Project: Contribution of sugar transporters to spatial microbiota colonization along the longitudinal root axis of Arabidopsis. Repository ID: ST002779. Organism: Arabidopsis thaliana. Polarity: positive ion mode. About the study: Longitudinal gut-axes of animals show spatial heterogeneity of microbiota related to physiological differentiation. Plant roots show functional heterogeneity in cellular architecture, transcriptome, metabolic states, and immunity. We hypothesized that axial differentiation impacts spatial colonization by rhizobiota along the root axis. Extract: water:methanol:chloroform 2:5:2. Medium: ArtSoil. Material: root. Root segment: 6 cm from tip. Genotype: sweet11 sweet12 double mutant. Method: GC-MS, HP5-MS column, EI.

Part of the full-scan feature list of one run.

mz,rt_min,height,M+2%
268.9,19.13,1.3e3,-
328.9,19.13,1.3e3,-
431.1,19.13,5.9e3,15
415.0,19.13,4.3e3,-
369.1,19.13,4.2e3,-
505.1,19.13,3.6e3,20
324.9,19.13,2.6e3,-
399.0,19.13,1.8e3,-
267.9,19.13,1.7e3,-
460.9,19.13,1.3e3,28
265.9,19.13,1.2e3,-
402.9,19.13,1.2e3,-
577.1,19.13,1.2e3,-
475.0,19.13,1.2e3,-
489.0,19.13,1.1e3,-
325.9,19.13,1.1e3,-
578.1,19.13,9.8e2,-
250.9,19.13,9.7e2,-
248.9,19.14,1.2e3,-
162.9,19.14,8.8e2,-
107.0,19.17,1.1e3,-
217.0,19.26,4.6e3,-
204.1,19.26,4.2e3,-
66.9,19.27,1.7e3,-
129.0,19.33,2.5e3,-
85.0,19.33,1.2e3,-
144.9,19.33,9.6e2,-
101.0,19.33,1.8e3,-
95.0,19.33,1.5e3,-
205.0,19.33,2.1e3,-
203.0,19.33,2.0e3,-
116.0,19.33,1.4e3,-
83.0,19.33,1.4e3,-
239.1,19.34,2.4e3,-
459.3,19.34,1.1e3,-
71.0,19.34,1.8e3,-
118.9,19.35,1.4e3,-
72.1,19.44,1.0e3,-
361.1,19.46,1.2e3,-
369.1,19.51,1.4e3,-
221.0,19.51,4.1e3,16
295.0,19.51,2.1e3,-
355.0,19.51,1.6e3,-
345.1,19.51,9.7e2,-
373.1,19.51,9.1e2,-
218.1,19.51,3.0e3,-
246.1,19.51,2.3e3,-
232.0,19.51,2.0e3,-
219.0,19.52,1.3e3,-
128.0,19.52,1.3e3,-
145.0,19.58,1.8e3,-
117.0,19.58,4.1e3,-
397.3,19.59,1.7e3,-
227.0,19.76,9.3e2,-
361.1,19.76,9.2e2,-
129.0,19.77,4.3e3,-
105.9,19.93,1.8e3,-
202.0,19.95,9.2e2,-
233.1,19.96,3.0e3,-
232.1,19.96,2.6e3,-
163.0,19.96,2.6e3,-
142.0,19.96,2.4e3,-
116.0,19.96,2.0e3,-
317.1,19.96,1.5e3,-
307.1,19.96,1.5e3,-
175.0,19.96,1.5e3,-
153.0,19.96,1.4e3,-
201.0,19.96,1.3e3,-
318.1,19.96,1.3e3,-
235.0,19.96,1.0e3,-
238.9,19.96,9.6e2,-
461.9,19.96,8.9e2,-
231.1,19.96,7.1e3,-
143.1,19.96,6.3e3,-
155.0,19.96,5.8e3,-
327.0,19.96,5.2e3,-
332.1,19.96,5.0e3,-
203.0,19.96,4.6e3,-
345.1,19.96,4.4e3,-
321.1,19.96,4.4e3,23
215.0,19.96,4.3e3,-
265.0,19.96,4.1e3,-
333.1,19.96,3.6e3,20
145.1,19.96,3.3e3,-
177.0,19.96,3.2e3,-
370.1,19.96,3.1e3,-
247.0,19.96,3.0e3,-
347.1,19.96,2.9e3,-
101.0,19.96,2.9e3,-
306.1,19.96,2.9e3,-
241.0,19.96,2.8e3,-
293.1,19.96,2.8e3,-
190.0,19.96,2.6e3,-
433.1,19.96,2.4e3,-
183.0,19.96,2.4e3,-
417.0,19.96,2.1e3,16
227.1,19.96,2.1e3,-
87.0,19.96,2.1e3,-
435.2,19.96,2.0e3,-
150.0,19.96,2.0e3,-
371.1,19.96,1.9e3,-
248.9,19.96,1.8e3,-
255.0,19.96,1.8e3,-
359.1,19.96,1.7e3,-
173.0,19.96,1.6e3,-
141.0,19.96,1.5e3,-
151.0,19.96,1.5e3,-
181.0,19.96,1.4e3,-
289.1,19.96,1.4e3,-
266.0,19.96,1.4e3,-
250.9,19.96,1.2e3,-
139.0,19.96,1.2e3,-
436.1,19.96,1.2e3,-
399.9,19.96,1.1e3,-
353.0,19.96,1.1e3,-
185.0,19.96,1.1e3,-
194.9,19.96,1.1e3,-
384.9,19.96,1.0e3,-
285.0,19.96,9.5e2,-
256.0,19.96,9.2e2,-
463.1,19.96,9.2e2,-
349.0,19.96,9.0e2,-
415.0,19.96,6.1e3,-
401.0,19.96,5.6e3,-
305.1,19.96,5.4e3,-
259.1,19.96,5.3e3,-
206.1,19.96,4.9e3,-
505.1,19.96,4.4e3,18
291.1,19.96,3.7e3,-
450.2,19.96,3.3e3,-
279.0,19.96,3.1e3,-
402.0,19.96,2.5e3,-
89.0,19.96,2.5e3,-
398.9,19.96,2.5e3,-
339.0,19.96,2.4e3,-
81.0,19.96,2.3e3,-
115.0,19.96,2.3e3,-
199.0,19.96,2.1e3,-
109.0,19.96,2.1e3,-
327.9,19.96,2.0e3,-
489.0,19.96,2.0e3,-
403.0,19.96,1.9e3,-
216.1,19.96,1.8e3,-
102.0,19.96,1.8e3,-
292.1,19.96,1.8e3,-
156.0,19.96,1.7e3,-
260.0,19.96,1.6e3,-
161.0,19.96,1.6e3,-
577.2,19.96,1.3e3,-
535.0,19.96,1.3e3,-
280.0,19.96,1.2e3,-
348.1,19.96,1.2e3,-
228.1,19.96,1.1e3,-
234.0,19.96,1.1e3,-
373.1,19.96,8.9e2,-
324.9,19.97,3.4e3,-
246.1,19.97,2.5e3,-
113.0,19.97,2.2e3,-
460.9,19.97,1.8e3,-
474.9,19.97,1.6e3,-
459.0,19.97,1.6e3,-
303.0,19.97,1.4e3,-
325.9,19.97,1.3e3,-
413.0,19.97,1.2e3,-
87.9,19.97,1.1e3,-
578.1,19.97,9.4e2,-
310.9,19.97,9.1e2,-
475.9,19.97,9.0e2,-
263.0,19.97,1.3e3,-
299.0,19.97,1.0e3,-
270.0,19.98,1.7e3,-
197.0,19.98,4.0e3,-
123.0,20.01,1.2e3,-
297.1,20.01,1.1e3,-
201.1,20.01,4.7e3,-
213.1,20.01,3.1e3,-
145.0,20.01,2.9e3,-
111.1,20.01,2.6e3,-
85.0,20.01,2.3e3,-
156.0,20.01,1.8e3,-
159.0,20.01,1.8e3,-
82.1,20.01,1.4e3,-
202.0,20.01,1.3e3,-
99.0,20.01,1.2e3,-
469.3,20.01,9.3e2,-
313.2,20.02,4.4e3,-
83.0,20.02,3.1e3,-
247.1,20.02,2.5e3,-
98.0,20.02,2.2e3,-
112.1,20.02,1.9e3,-
70.0,20.02,1.8e3,-
172.0,20.02,1.2e3,-
125.0,20.02,1.0e3,-
367.3,20.02,9.4e2,-
329.2,20.02,3.5e3,-
95.1,20.02,3.2e3,-
71.1,20.02,2.8e3,-
139.0,20.02,1.7e3,-
84.0,20.02,1.3e3,-
165.0,20.10,1.1e3,-
